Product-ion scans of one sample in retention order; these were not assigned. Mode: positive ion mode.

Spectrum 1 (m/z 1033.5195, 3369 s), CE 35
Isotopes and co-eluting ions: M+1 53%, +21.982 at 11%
{708.3658, 0.10},
{901.7412, 0.19},
{918.8324, 0.32},
{923.8977, 0.23},
{925.1399, 0.09},
{961.7987, 1.00}

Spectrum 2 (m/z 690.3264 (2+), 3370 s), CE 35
{236.2827, 0.08},
{325.0561, 0.10},
{459.4950, 0.42},
{480.3995, 0.15},
{500.2919, 0.18},
{582.7902, 0.31},
{650.7758, 0.12},
{672.3849, 1.00},
{816.0220, 0.63},
{823.9969, 0.22},
{863.5757, 0.28},
{899.0266, 0.34},
{941.7414, 0.12},
{962.7749, 0.13},
{963.9995, 0.43},
{980.7432, 0.27},
{1144.3193, 0.48},
{1196.9762, 0.21}

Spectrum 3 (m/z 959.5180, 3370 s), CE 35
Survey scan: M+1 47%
{412.1905, 0.56},
{604.4261, 0.65},
{617.1188, 1.00},
{717.5429, 0.37},
{761.3177, 0.32},
{771.9575, 0.21},
{812.9733, 0.16}

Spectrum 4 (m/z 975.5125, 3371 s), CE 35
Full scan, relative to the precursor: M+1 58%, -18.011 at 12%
{260.8114, 0.10},
{287.2331, 0.32},
{341.3649, 0.11},
{399.0312, 0.24},
{428.4872, 0.39},
{439.4015, 0.38},
{444.1744, 0.19},
{445.1802, 0.23},
{457.3345, 0.31},
{513.5110, 0.04},
{574.0279, 0.26},
{588.9415, 0.14},
{615.5153, 0.26},
{834.6433, 0.40},
{835.9824, 1.00},
{844.9201, 0.38},
{915.3215, 0.67},
{955.6509, 0.31}

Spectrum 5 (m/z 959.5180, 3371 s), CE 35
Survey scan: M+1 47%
{440.8491, 0.03},
{583.3487, 0.17},
{707.1477, 0.05},
{712.9547, 0.10},
{774.5472, 0.17},
{848.9778, 1.00},
{849.7165, 0.04},
{853.8693, 0.25},
{903.2070, 0.12},
{905.3017, 0.11},
{915.4540, 0.05},
{941.5197, 0.94},
{943.4282, 0.46},
{946.5817, 0.31},
{947.6902, 0.11}

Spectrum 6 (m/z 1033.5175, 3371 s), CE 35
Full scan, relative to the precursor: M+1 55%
{444.5282, 0.42},
{595.6204, 1.00},
{779.4215, 0.33},
{831.7213, 0.26},
{897.4659, 0.42},
{1006.3916, 0.12}

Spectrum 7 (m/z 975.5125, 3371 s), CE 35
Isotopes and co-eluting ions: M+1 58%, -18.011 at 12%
{299.9136, 0.43},
{380.9895, 0.13},
{485.3006, 0.25},
{526.6288, 0.22},
{598.6267, 0.13},
{615.3566, 0.39},
{616.3746, 0.18},
{634.1386, 0.20},
{659.2094, 0.23},
{700.3841, 0.21},
{833.1399, 0.57},
{902.2088, 0.69},
{929.7094, 0.23},
{932.6798, 0.13},
{936.7963, 0.45},
{938.5142, 0.54},
{948.8020, 1.00},
{958.9882, 0.25}

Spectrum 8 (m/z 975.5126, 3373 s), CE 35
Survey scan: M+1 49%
{351.2330, 0.12},
{439.2492, 0.07},
{457.1354, 0.56},
{469.4775, 0.28},
{520.0127, 0.23},
{547.5948, 0.22},
{597.6096, 0.16},
{615.7189, 0.22},
{813.3140, 0.15},
{890.5236, 0.31},
{915.5778, 0.09},
{920.0012, 0.36},
{927.9739, 0.47},
{936.5234, 0.09},
{942.2439, 0.36},
{953.7268, 1.00},
{957.5198, 0.09},
{969.2678, 0.08}

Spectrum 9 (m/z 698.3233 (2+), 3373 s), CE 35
{353.5467, 0.08},
{427.0675, 0.22},
{467.7212, 0.04},
{522.0295, 0.27},
{544.4476, 0.09},
{609.1757, 0.33},
{613.9422, 0.09},
{627.3771, 0.14},
{644.3640, 0.07},
{645.8186, 0.21},
{662.5363, 1.00},
{680.1283, 0.22},
{683.0102, 0.48},
{962.9946, 0.16},
{966.8022, 0.06},
{1039.0457, 0.33},
{1172.5269, 0.26},
{1263.5686, 0.31}

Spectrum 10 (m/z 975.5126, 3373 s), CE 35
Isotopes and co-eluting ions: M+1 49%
{339.1472, 0.18},
{439.3021, 0.16},
{440.1373, 0.13},
{443.0366, 0.19},
{456.9932, 0.48},
{458.4727, 0.15},
{483.9690, 0.14},
{488.3715, 0.23},
{615.4912, 0.25},
{616.5718, 0.15},
{633.1821, 0.50},
{651.6038, 0.16},
{718.1415, 1.00},
{852.8459, 0.20},
{903.4122, 0.49},
{917.0955, 0.17},
{934.9843, 0.41},
{965.5205, 0.12}

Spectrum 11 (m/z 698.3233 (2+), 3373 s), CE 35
{230.0072, 0.13},
{353.8389, 0.04},
{409.2247, 0.05},
{439.1968, 0.16},
{522.4086, 0.36},
{526.8720, 0.41},
{529.4986, 0.13},
{561.9506, 0.29},
{662.3521, 0.05},
{680.3109, 1.00},
{813.0803, 0.18},
{984.1365, 0.52},
{992.2209, 0.38},
{1131.8328, 0.06}

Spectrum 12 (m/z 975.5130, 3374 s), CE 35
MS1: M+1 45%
{439.2945, 0.09},
{457.5362, 0.14},
{472.4946, 0.17},
{474.5585, 0.29},
{495.0334, 0.06},
{597.6788, 0.21},
{615.4266, 0.83},
{632.2962, 0.11},
{633.2751, 0.81},
{637.3460, 0.19},
{653.8668, 0.11},
{690.3976, 0.07},
{705.3617, 0.20},
{748.6503, 0.07},
{812.6502, 0.11},
{813.3983, 0.13},
{960.7503, 1.00},
{966.3095, 0.10}

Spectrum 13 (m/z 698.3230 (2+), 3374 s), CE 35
{244.6877, 0.34},
{298.9719, 0.14},
{370.5919, 0.27},
{431.0898, 0.27},
{440.8160, 0.12},
{458.3959, 0.47},
{476.3115, 0.44},
{539.3249, 0.22},
{540.0817, 0.44},
{576.6417, 0.14},
{609.4528, 0.10},
{614.7224, 0.16},
{625.3857, 0.26},
{644.3644, 0.18},
{680.2412, 0.26},
{722.2272, 1.00},
{827.4962, 0.14},
{1365.8632, 0.30}

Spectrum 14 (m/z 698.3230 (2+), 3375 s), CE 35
{522.2180, 0.55},
{537.3324, 0.45},
{539.4769, 0.13},
{540.4382, 0.49},
{545.4462, 0.23},
{581.8981, 0.21},
{609.6398, 0.13},
{663.1446, 0.42},
{669.2316, 1.00},
{679.8054, 0.16},
{680.6608, 0.88},
{722.7343, 0.21},
{755.4596, 0.79},
{784.2977, 0.40},
{842.3304, 0.13},
{975.3829, 0.20},
{1070.9520, 0.13},
{1232.7267, 0.16}

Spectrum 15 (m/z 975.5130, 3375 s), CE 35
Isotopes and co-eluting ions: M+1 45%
{366.0720, 0.08},
{421.5031, 0.14},
{439.2909, 0.07},
{456.9755, 0.15},
{457.6981, 0.21},
{458.3306, 0.12},
{501.0690, 0.12},
{579.5268, 0.05},
{615.4611, 1.00},
{616.2977, 0.19},
{633.2198, 0.40},
{636.6498, 0.07},
{651.2499, 0.06},
{813.2534, 0.15},
{814.0464, 0.18},
{914.5246, 0.15},
{938.9979, 0.14},
{956.1821, 0.45}

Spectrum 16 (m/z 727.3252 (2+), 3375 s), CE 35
{331.1995, 0.24},
{400.5659, 0.44},
{428.6440, 0.25},
{440.6322, 0.50},
{558.8166, 0.25},
{640.9850, 0.75},
{645.7565, 1.00},
{649.6202, 0.70},
{709.1279, 0.43},
{835.2913, 0.27},
{854.8884, 0.48},
{858.4122, 0.56},
{884.3041, 0.34},
{960.0969, 0.45},
{982.3621, 0.35},
{1011.1863, 0.22},
{1031.2483, 0.43},
{1126.5266, 0.46}

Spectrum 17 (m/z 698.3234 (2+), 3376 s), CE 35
{402.4706, 0.87},
{428.8503, 0.23},
{482.2355, 0.84},
{498.5541, 0.77},
{522.4655, 0.57},
{539.7911, 1.00},
{662.5540, 0.69},
{813.7640, 0.18},
{1102.4994, 0.85},
{1144.0144, 0.95}

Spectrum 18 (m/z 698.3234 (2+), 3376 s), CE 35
{261.5439, 0.06},
{306.4942, 0.14},
{391.7261, 0.63},
{537.0372, 0.19},
{540.4612, 0.17},
{562.2485, 0.20},
{638.1207, 0.15},
{638.9040, 0.10},
{644.1656, 0.25},
{653.2858, 0.14},
{662.3645, 0.39},
{679.9501, 1.00},
{680.6098, 0.42},
{690.4130, 0.25},
{880.1104, 0.40},
{895.4263, 0.06},
{975.2073, 0.36},
{1133.0640, 0.18}

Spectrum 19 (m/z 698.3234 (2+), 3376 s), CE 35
{337.6985, 1.00},
{370.2662, 0.31},
{505.2010, 0.51},
{537.4380, 0.80},
{539.5880, 0.19},
{540.6213, 0.83},
{623.0320, 0.68},
{657.1161, 0.56},
{662.0196, 0.63},
{676.5376, 0.65},
{680.7162, 0.34},
{681.3554, 0.20},
{682.3341, 0.56},
{814.4265, 0.65},
{856.6527, 0.41},
{901.4866, 0.63},
{1107.6785, 0.26},
{1280.9567, 0.87}

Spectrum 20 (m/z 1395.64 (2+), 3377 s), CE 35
{1845.8326, 0.14},
{1875.0494, 0.19},
{1882.6879, 0.14},
{1899.3458, 0.31},
{1903.8004, 0.13},
{1933.0135, 0.11},
{1939.2706, 0.25},
{1944.0011, 0.11},
{1954.1018, 0.17},
{1959.4104, 0.35},
{1968.5485, 0.13},
{1971.8191, 0.13},
{1980.1248, 0.51},
{1982.1057, 0.29},
{1985.4154, 0.13},
{1988.7882, 1.00},
{1990.8461, 0.22},
{1994.0785, 0.12}

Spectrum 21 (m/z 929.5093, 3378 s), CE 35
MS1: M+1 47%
{337.7806, 0.07},
{553.8117, 0.09},
{581.3413, 0.38},
{636.8270, 0.64},
{724.7939, 0.91},
{806.1395, 0.33},
{835.0568, 1.00},
{883.7932, 0.11},
{884.5059, 0.86},
{896.9352, 0.09}

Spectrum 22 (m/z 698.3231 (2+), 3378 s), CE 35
{342.1993, 0.42},
{400.3250, 0.35},
{522.3663, 0.96},
{537.2386, 0.24},
{540.1996, 0.48},
{613.6215, 0.22},
{662.2863, 0.97},
{663.6029, 0.47},
{672.3568, 0.73},
{678.3193, 1.00},
{680.3965, 0.85},
{681.2831, 0.22},
{773.0027, 0.24},
{804.2274, 0.22},
{813.7865, 0.35},
{814.4720, 0.22},
{842.6249, 0.45},
{972.3603, 0.31}

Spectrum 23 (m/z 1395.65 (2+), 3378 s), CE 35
{1858.5602, 0.54},
{1897.5143, 0.06},
{1905.5319, 0.10},
{1914.9650, 0.25},
{1922.0612, 0.16},
{1928.9982, 0.06},
{1934.4154, 0.16},
{1935.6412, 0.20},
{1946.4392, 0.65},
{1963.2433, 0.32},
{1967.6588, 0.26},
{1968.3619, 0.06},
{1975.9587, 0.11},
{1987.6552, 0.07},
{1990.4008, 0.48},
{1991.4382, 0.22},
{1995.0413, 1.00},
{1999.4441, 0.32}

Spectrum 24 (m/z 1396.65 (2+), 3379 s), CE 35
{1916.1185, 0.06},
{1918.6132, 0.18},
{1921.5266, 0.06},
{1923.2004, 0.17},
{1945.1599, 0.05},
{1946.1790, 0.06},
{1947.5927, 0.71},
{1956.2205, 0.12},
{1970.1586, 0.10},
{1974.3605, 0.08},
{1976.9896, 0.13},
{1980.2821, 0.18},
{1981.7605, 0.26},
{1988.9191, 0.08},
{1993.5507, 0.05},
{1994.8425, 1.00},
{1995.7292, 0.43},
{1997.7599, 0.11}

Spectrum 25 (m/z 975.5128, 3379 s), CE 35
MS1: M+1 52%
{348.3650, 0.43},
{439.1075, 0.32},
{603.1974, 0.46},
{616.4767, 1.00},
{617.5880, 0.47},
{635.2513, 0.50},
{700.2958, 0.48},
{747.3701, 0.58},
{794.5121, 0.57},
{840.6185, 0.74},
{845.2104, 0.38},
{911.5088, 0.64},
{914.5264, 0.56},
{915.1725, 0.48},
{949.0484, 0.42},
{952.7985, 0.30},
{955.5510, 0.43},
{960.8875, 0.43}

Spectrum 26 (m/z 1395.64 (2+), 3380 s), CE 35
{1811.1936, 0.23},
{1877.4430, 0.19},
{1929.0397, 0.18},
{1933.4921, 0.39},
{1938.3971, 0.20},
{1941.7272, 0.32},
{1951.5433, 0.29},
{1954.1967, 0.21},
{1969.8707, 0.55},
{1974.5286, 0.19},
{1976.3684, 0.28},
{1977.5504, 0.26},
{1978.4435, 0.23},
{1986.5272, 0.68},
{1988.4847, 1.00},
{1991.9164, 0.21},
{1993.0792, 0.53},
{1994.8186, 0.29}

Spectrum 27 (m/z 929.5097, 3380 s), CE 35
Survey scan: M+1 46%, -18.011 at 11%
{423.3752, 0.20},
{599.2736, 0.33},
{802.6174, 0.28},
{808.2325, 1.00},
{884.2040, 0.80},
{887.8273, 0.47}

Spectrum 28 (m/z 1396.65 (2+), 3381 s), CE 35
{1909.4078, 0.38},
{1930.4432, 0.26},
{1943.3881, 0.12},
{1946.8346, 0.06},
{1950.5170, 0.15},
{1951.5326, 0.10},
{1965.2438, 0.41},
{1967.3605, 0.76},
{1969.0792, 0.06},
{1970.5001, 0.04},
{1973.4133, 0.05},
{1974.4113, 0.11},
{1975.3484, 0.06},
{1978.3385, 1.00},
{1981.6438, 0.08},
{1983.2794, 0.04},
{1985.8024, 0.11},
{1999.8713, 0.12}

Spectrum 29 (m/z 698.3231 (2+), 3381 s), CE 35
{475.2499, 0.46},
{494.2225, 0.15},
{537.4761, 0.20},
{540.2176, 0.30},
{607.6136, 0.46},
{627.2891, 0.07},
{635.0433, 0.21},
{660.1013, 0.36},
{667.7590, 0.27},
{669.3149, 0.49},
{680.3515, 0.83},
{681.4047, 0.23},
{824.6286, 0.19},
{912.0305, 1.00},
{914.3040, 0.07},
{955.3115, 0.10},
{975.4106, 0.40},
{1366.6031, 0.11}

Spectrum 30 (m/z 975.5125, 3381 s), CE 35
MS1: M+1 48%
{339.9583, 0.30},
{403.4387, 0.16},
{439.7111, 0.07},
{457.2477, 0.39},
{459.1025, 0.22},
{487.1859, 0.08},
{507.5065, 0.24},
{547.2621, 0.37},
{569.8532, 0.19},
{598.8145, 0.07},
{616.0822, 0.57},
{815.3885, 0.55},
{871.5760, 0.26},
{896.8147, 0.48},
{940.3718, 1.00},
{959.4539, 0.24}

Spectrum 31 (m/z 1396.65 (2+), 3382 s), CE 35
{769.9461, 0.24},
{1445.5428, 0.21},
{1867.0258, 0.27},
{1923.4896, 1.00},
{1928.5685, 0.57},
{1933.2273, 0.32},
{1947.2064, 0.20},
{1953.7592, 0.16},
{1959.9589, 0.29},
{1965.0427, 0.32},
{1968.1022, 0.23},
{1974.6864, 0.76},
{1978.4978, 0.62},
{1981.4237, 0.36},
{1982.7338, 0.47},
{1983.4735, 0.46},
{1994.6949, 0.37},
{1999.7286, 0.38}

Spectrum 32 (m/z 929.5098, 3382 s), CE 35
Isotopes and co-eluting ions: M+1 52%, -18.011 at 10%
{323.1051, 0.52},
{448.5000, 0.30},
{581.4869, 0.90},
{704.7729, 0.84},
{742.4789, 0.32},
{825.4952, 1.00},
{883.4301, 0.42},
{909.8994, 0.69}

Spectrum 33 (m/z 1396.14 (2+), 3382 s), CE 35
{1841.9562, 0.08},
{1902.5553, 0.09},
{1931.5690, 0.32},
{1935.9138, 0.06},
{1939.9261, 0.44},
{1950.7463, 0.15},
{1955.3064, 0.08},
{1958.7452, 0.09},
{1963.9252, 1.00},
{1966.5325, 0.10},
{1977.5988, 0.07},
{1981.8212, 0.67},
{1983.1154, 0.28},
{1984.7550, 0.15},
{1988.2596, 0.10},
{1991.6503, 0.08},
{1994.4236, 0.51},
{1997.2540, 0.13}

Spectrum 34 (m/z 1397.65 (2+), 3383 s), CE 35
{1846.6907, 0.12},
{1918.3090, 0.08},
{1943.0057, 0.39},
{1944.8821, 0.10},
{1952.1566, 0.08},
{1959.0035, 0.45},
{1963.0574, 0.12},
{1968.2509, 0.45},
{1970.5819, 0.37},
{1975.0808, 0.29},
{1979.0990, 1.00},
{1982.1508, 0.51},
{1983.8958, 0.19},
{1987.2030, 0.35},
{1991.1193, 0.74},
{1991.9519, 0.35},
{1992.9869, 0.37},
{1999.5538, 0.17}

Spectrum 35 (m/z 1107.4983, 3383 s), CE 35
{418.8876, 0.05},
{542.3546, 0.21},
{544.0779, 0.06},
{560.4883, 0.06},
{570.3146, 0.05},
{588.2655, 0.08},
{604.9320, 0.07},
{660.0659, 0.10},
{736.3938, 0.04},
{818.5692, 0.04},
{899.2714, 0.04},
{930.4285, 0.16},
{932.0273, 0.05},
{948.3348, 0.12},
{958.2517, 0.95},
{976.3291, 0.28},
{1079.3162, 0.08},
{1089.5558, 1.00}

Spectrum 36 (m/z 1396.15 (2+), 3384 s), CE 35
{1834.2606, 0.30},
{1882.9877, 0.11},
{1930.4545, 0.12},
{1931.3269, 0.27},
{1940.5784, 0.23},
{1950.4178, 0.62},
{1962.3610, 0.11},
{1964.0438, 0.74},
{1966.9569, 0.13},
{1975.0481, 0.25},
{1976.7111, 0.73},
{1981.9958, 0.14},
{1983.0782, 1.00},
{1987.1858, 0.57},
{1992.9047, 0.12},
{1995.0389, 0.11},
{1997.9186, 0.70},
{1999.5966, 0.21}

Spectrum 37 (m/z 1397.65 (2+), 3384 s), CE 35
{1819.0077, 0.15},
{1909.6322, 0.25},
{1917.3314, 0.88},
{1920.7670, 0.19},
{1942.3702, 0.11},
{1946.8538, 0.21},
{1948.0328, 0.18},
{1949.5267, 0.11},
{1961.2380, 0.20},
{1965.4431, 0.54},
{1969.9164, 0.80},
{1972.2971, 0.63},
{1975.1879, 1.00},
{1975.9086, 0.33},
{1983.2170, 0.13},
{1984.5978, 0.18},
{1997.1244, 0.20},
{1998.2272, 0.83}

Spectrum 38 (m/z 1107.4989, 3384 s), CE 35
{526.2782, 0.07},
{528.2606, 0.07},
{576.7998, 0.05},
{587.3300, 0.09},
{606.2455, 0.08},
{701.4592, 0.09},
{719.3602, 0.07},
{806.3636, 0.06},
{930.3488, 0.25},
{932.3223, 0.05},
{948.5615, 0.14},
{958.3486, 1.00},
{976.2249, 0.47},
{976.8297, 0.07},
{1046.6870, 0.07},
{1061.8059, 0.08},
{1089.3734, 0.92},
{1090.3368, 0.06}

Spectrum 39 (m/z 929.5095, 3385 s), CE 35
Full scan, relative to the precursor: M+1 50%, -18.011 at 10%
{423.4824, 0.15},
{424.3649, 0.13},
{442.2165, 0.17},
{488.5558, 0.28},
{517.1992, 0.08},
{642.3568, 0.11},
{680.5466, 0.20},
{705.4622, 0.14},
{812.3056, 0.39},
{813.3433, 0.09},
{881.3969, 1.00},
{902.4867, 0.18},
{911.9175, 0.06}

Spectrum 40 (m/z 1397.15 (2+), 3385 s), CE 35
{1585.8767, 0.10},
{1863.0134, 0.19},
{1868.0468, 0.50},
{1894.0940, 0.10},
{1904.0331, 0.14},
{1936.6674, 0.15},
{1943.4486, 0.18},
{1949.2952, 0.08},
{1954.5081, 0.13},
{1955.2821, 0.12},
{1965.2346, 0.21},
{1973.4489, 1.00},
{1985.1981, 0.11},
{1987.1735, 0.72},
{1992.7977, 0.63},
{1996.0045, 0.13},
{1997.0826, 0.28},
{1999.0759, 0.26}

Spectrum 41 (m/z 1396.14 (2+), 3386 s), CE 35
{1917.0035, 0.45},
{1921.7802, 0.18},
{1940.8319, 0.15},
{1945.2708, 0.28},
{1946.3817, 0.32},
{1947.1423, 0.11},
{1954.1791, 0.20},
{1956.9818, 0.13},
{1965.9812, 0.13},
{1967.1575, 0.11},
{1972.5673, 0.48},
{1973.4763, 0.17},
{1975.5105, 1.00},
{1980.2136, 0.42},
{1982.2677, 0.19},
{1991.4701, 0.19},
{1992.1794, 0.81},
{1999.4148, 0.55}

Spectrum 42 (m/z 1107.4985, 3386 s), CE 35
{588.2124, 0.10},
{604.9790, 0.07},
{673.2812, 0.11},
{718.6991, 0.06},
{736.1034, 0.20},
{768.5312, 0.11},
{772.2043, 0.09},
{790.8283, 0.10},
{818.6284, 0.08},
{929.9286, 0.12},
{953.4230, 0.10},
{958.2792, 0.87},
{959.0249, 0.07},
{976.4810, 0.20},
{1053.3433, 0.09},
{1061.0054, 0.08},
{1079.2642, 0.09},
{1089.4828, 1.00}

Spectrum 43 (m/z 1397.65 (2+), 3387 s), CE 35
{1862.2537, 0.11},
{1871.2390, 0.10},
{1888.6815, 0.43},
{1932.3137, 0.05},
{1933.7894, 0.14},
{1940.1681, 0.37},
{1958.6534, 0.28},
{1960.0203, 0.68},
{1961.5109, 0.06},
{1968.0087, 0.10},
{1969.9435, 0.07},
{1973.8768, 0.18},
{1983.6337, 0.77},
{1985.9615, 0.23},
{1987.7941, 0.49},
{1989.5422, 1.00},
{1997.5304, 0.15},
{1998.2360, 0.23}

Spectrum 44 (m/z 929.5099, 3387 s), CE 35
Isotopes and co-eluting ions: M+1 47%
{424.4070, 0.49},
{520.3840, 0.75},
{600.5731, 1.00},
{828.3381, 0.63}

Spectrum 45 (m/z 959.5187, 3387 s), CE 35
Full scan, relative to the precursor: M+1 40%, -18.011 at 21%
{254.1632, 0.12},
{324.9854, 0.16},
{328.9794, 0.06},
{402.3810, 0.23},
{439.3817, 0.10},
{481.8442, 0.29},
{615.8525, 0.19},
{688.5067, 0.09},
{746.5246, 0.15},
{880.8648, 0.25},
{908.5886, 0.45},
{915.3884, 0.04},
{924.4512, 0.30},
{938.4998, 0.45},
{940.1674, 1.00}

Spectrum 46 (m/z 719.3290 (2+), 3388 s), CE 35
{458.9339, 0.63},
{459.7906, 0.48},
{508.5126, 0.57},
{558.1577, 0.65},
{566.2893, 0.71},
{588.6224, 0.75},
{621.8564, 0.60},
{631.0674, 0.89},
{664.3618, 0.88},
{672.9726, 0.53},
{695.7739, 0.99},
{696.5258, 0.78},
{701.3868, 0.48},
{710.8077, 0.49},
{816.9307, 1.00},
{819.8441, 0.85},
{1015.0805, 0.48},
{1274.5892, 0.63}

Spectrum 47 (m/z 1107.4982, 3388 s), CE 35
{457.3221, 0.04},
{560.3563, 0.03},
{570.4628, 0.06},
{587.2153, 0.06},
{605.0399, 0.07},
{701.2002, 0.05},
{718.4672, 0.03},
{719.3777, 0.09},
{736.2816, 0.08},
{818.2607, 0.04},
{930.4390, 0.07},
{932.3748, 0.08},
{948.3416, 0.03},
{958.3416, 1.00},
{959.4556, 0.08},
{976.3052, 0.36},
{1089.3933, 0.99},
{1090.5054, 0.12}

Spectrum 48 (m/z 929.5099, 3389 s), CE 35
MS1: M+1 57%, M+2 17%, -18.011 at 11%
{304.1613, 0.50},
{423.9448, 1.00},
{433.2539, 0.13},
{440.2576, 0.18},
{442.4608, 0.20},
{466.9870, 0.10},
{542.3223, 0.88},
{551.1055, 0.14},
{582.6917, 0.53},
{600.4912, 0.51},
{688.9146, 0.14},
{714.4953, 0.06},
{893.8555, 0.84},
{894.7733, 0.58}

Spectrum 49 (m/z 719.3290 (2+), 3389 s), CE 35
{460.4043, 0.31},
{508.2927, 0.30},
{556.9725, 0.93},
{583.0588, 0.25},
{621.9977, 1.00},
{628.3762, 0.32},
{630.1036, 0.34},
{645.3812, 0.27},
{701.3332, 0.34},
{710.0255, 0.90},
{826.9839, 0.42},
{874.4821, 0.32},
{877.5928, 0.57},
{917.7873, 0.56},
{1016.1331, 0.33},
{1017.6543, 0.24},
{1107.4497, 0.58},
{1181.6218, 0.27}

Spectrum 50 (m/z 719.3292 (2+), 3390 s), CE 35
{458.4435, 0.66},
{468.2245, 0.72},
{539.1033, 0.62},
{556.7999, 0.53},
{559.1718, 0.52},
{576.7053, 0.52},
{610.7003, 0.59},
{621.5235, 1.00},
{622.8439, 0.67},
{628.3948, 0.90},
{641.1868, 0.45},
{672.6072, 0.60},
{709.3126, 0.72},
{856.8857, 0.98},
{966.5565, 0.83},
{999.7850, 0.46},
{1103.9102, 0.53},
{1110.1196, 0.47}

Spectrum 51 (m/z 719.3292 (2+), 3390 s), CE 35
{460.3566, 0.40},
{468.7628, 0.41},
{523.4595, 1.00},
{558.1891, 0.43},
{628.7626, 0.35},
{631.0298, 0.40},
{638.1409, 0.41},
{662.2784, 0.55},
{664.1162, 0.43},
{665.3251, 0.53},
{673.0475, 0.47},
{701.0192, 0.49},
{701.9959, 0.42},
{788.1559, 0.66},
{803.5498, 0.45},
{854.6896, 0.33},
{917.6918, 0.34},
{1141.9117, 0.45}

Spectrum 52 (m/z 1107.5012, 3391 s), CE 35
{587.3278, 0.07},
{588.3680, 0.13},
{605.1165, 0.13},
{719.1413, 0.12},
{736.3886, 0.16},
{772.3092, 0.08},
{899.1941, 0.06},
{930.4427, 0.10},
{931.6555, 0.13},
{948.5996, 0.11},
{958.3936, 1.00},
{959.3660, 0.62},
{976.6124, 0.42},
{977.4907, 0.20},
{1062.2449, 0.07},
{1063.1497, 0.09},
{1089.3713, 0.77},
{1090.5350, 0.99}

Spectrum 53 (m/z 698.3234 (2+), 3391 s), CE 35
{452.3093, 0.06},
{519.2778, 0.05},
{537.4732, 0.14},
{617.4257, 0.29},
{625.5081, 0.14},
{634.6316, 0.66},
{660.5712, 0.29},
{663.4156, 0.06},
{676.5309, 1.00},
{677.1630, 0.09},
{681.4255, 0.98},
{687.5522, 0.64},
{721.4019, 0.10},
{774.6309, 0.08},
{775.5724, 0.24},
{796.4101, 0.32},
{917.0601, 0.51},
{966.8047, 0.06}

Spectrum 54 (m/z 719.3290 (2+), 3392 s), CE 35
{409.0369, 0.28},
{410.9061, 0.25},
{481.3467, 0.34},
{556.0524, 0.25},
{621.5775, 0.83},
{628.6273, 0.55},
{629.3586, 0.26},
{630.2724, 0.35},
{631.2972, 0.65},
{637.9567, 0.36},
{675.1277, 0.25},
{700.6848, 1.00},
{709.6977, 0.84},
{789.0313, 0.57},
{813.3691, 0.62},
{902.1896, 0.37},
{995.7720, 0.36},
{1015.5300, 0.51}

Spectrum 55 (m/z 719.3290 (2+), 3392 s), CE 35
{460.1711, 0.29},
{509.0350, 0.24},
{560.0670, 0.23},
{619.1024, 0.23},
{630.7435, 0.31},
{638.8770, 0.68},
{660.2076, 1.00},
{673.2507, 0.25},
{697.1505, 0.35},
{701.2057, 0.30},
{770.9680, 0.35},
{794.1678, 0.49},
{917.4434, 0.41},
{918.0452, 0.27},
{946.1586, 0.59},
{1004.0745, 0.56},
{1016.4887, 0.49},
{1100.3621, 0.29}

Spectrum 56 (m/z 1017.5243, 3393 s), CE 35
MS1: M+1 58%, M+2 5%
{283.2617, 1.00},
{695.1620, 0.66},
{710.6280, 0.83},
{757.5246, 0.59},
{768.9432, 0.43},
{887.0942, 0.78},
{936.7860, 0.60},
{999.3900, 0.94}

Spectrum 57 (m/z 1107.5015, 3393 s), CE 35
{559.4445, 0.04},
{570.4838, 0.10},
{587.2917, 0.05},
{588.1655, 0.06},
{605.2908, 0.06},
{719.3790, 0.04},
{735.9113, 0.07},
{818.1956, 0.09},
{913.5182, 0.05},
{931.7859, 0.04},
{948.2506, 0.05},
{958.3662, 1.00},
{959.2678, 0.09},
{976.1096, 0.26},
{977.0396, 0.04},
{1089.4218, 0.77},
{1090.4396, 0.17},
{1095.1274, 0.04}

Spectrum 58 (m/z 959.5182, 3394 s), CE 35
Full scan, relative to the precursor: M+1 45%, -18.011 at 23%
{440.8293, 1.00},
{457.2800, 0.23},
{614.6916, 0.30},
{764.0203, 0.49},
{813.4224, 0.37},
{826.4092, 0.91}

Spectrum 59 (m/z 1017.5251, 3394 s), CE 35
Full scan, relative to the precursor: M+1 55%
{609.6527, 1.00},
{942.0466, 0.43}

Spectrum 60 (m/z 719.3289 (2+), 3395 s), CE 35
{298.8855, 0.46},
{542.3730, 0.30},
{573.2955, 0.45},
{581.5206, 0.29},
{653.6765, 0.52},
{666.2812, 0.38},
{675.9671, 0.39},
{682.6085, 0.32},
{685.7899, 1.00},
{693.0568, 0.31},
{701.5602, 0.47},
{702.5767, 0.55},
{704.6931, 0.37},
{707.2029, 0.55},
{757.3056, 0.95},
{854.1126, 0.51},
{917.7404, 0.40},
{918.7811, 0.41}

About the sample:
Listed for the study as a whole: food metagenome, blank sample
Mass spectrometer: LTQ-FT (Thermo Fisher Scientific)
Sample: organism: food metagenome; food: Pork hum
Study: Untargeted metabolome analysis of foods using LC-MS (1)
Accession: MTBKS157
